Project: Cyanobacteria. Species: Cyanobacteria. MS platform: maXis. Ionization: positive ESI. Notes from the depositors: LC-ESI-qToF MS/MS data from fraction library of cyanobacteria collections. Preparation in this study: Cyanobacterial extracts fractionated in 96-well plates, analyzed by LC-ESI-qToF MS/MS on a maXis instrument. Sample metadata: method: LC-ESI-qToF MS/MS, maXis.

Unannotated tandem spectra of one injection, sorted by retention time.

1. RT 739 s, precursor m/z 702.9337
**low abundance [≤ 10 %]** 636.430 294.938 381.315 312.949
**less abundant [10–40 %]** 439.200 226.950 551.327 566.885 607.389 701.402 158.962 498.899 362.924 698.996 699.491
**abundant [> 40 %]** 663.449 495.264 430.913

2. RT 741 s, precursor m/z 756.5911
**low abundance [≤ 10 %]** 696.352 695.360 94.063 753.421 655.319 355.238 489.189 688.458 362.921 528.330 663.444
**less abundant [10–40 %]** 713.384 686.435 226.947 714.385
**abundant [> 40 %]** 712.384 711.380 685.436

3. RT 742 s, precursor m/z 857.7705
**less abundant [10–40 %]** 391.254 207.095 855.765 434.252 602.449 853.630 498.919
**abundant [> 40 %]** 755.580 226.948 377.267 643.492 854.725 757.573 449.293 389.263 603.458 756.586 744.586

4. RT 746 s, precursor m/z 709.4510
**low abundance [≤ 10 %]** 383.145 706.423 705.430 497.270 498.272 707.438 553.335
**less abundant [10–40 %]** 439.202 607.390 552.331 496.263 608.392 440.204 665.460
**abundant [> 40 %]** 663.454 495.267 551.325 664.461

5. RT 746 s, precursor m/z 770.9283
**less abundant [10–40 %]** 158.963 362.928 634.873 767.352 108.090 567.898 473.077 417.007 294.941 345.166 349.232 418.009 147.121 159.967
**abundant [> 40 %]** 226.951 430.913 566.886 498.903

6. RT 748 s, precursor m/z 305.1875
**abundant [> 40 %]** 303.100 129.987 276.206 303.141 262.148 248.136

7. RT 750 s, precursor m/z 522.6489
**less abundant [10–40 %]** 454.192 268.293 362.961 297.090 436.486 301.180
**abundant [> 40 %]** 270.314 298.340 520.562 464.510 226.951 443.813 385.907 184.889 254.278 330.905 284.305 461.439
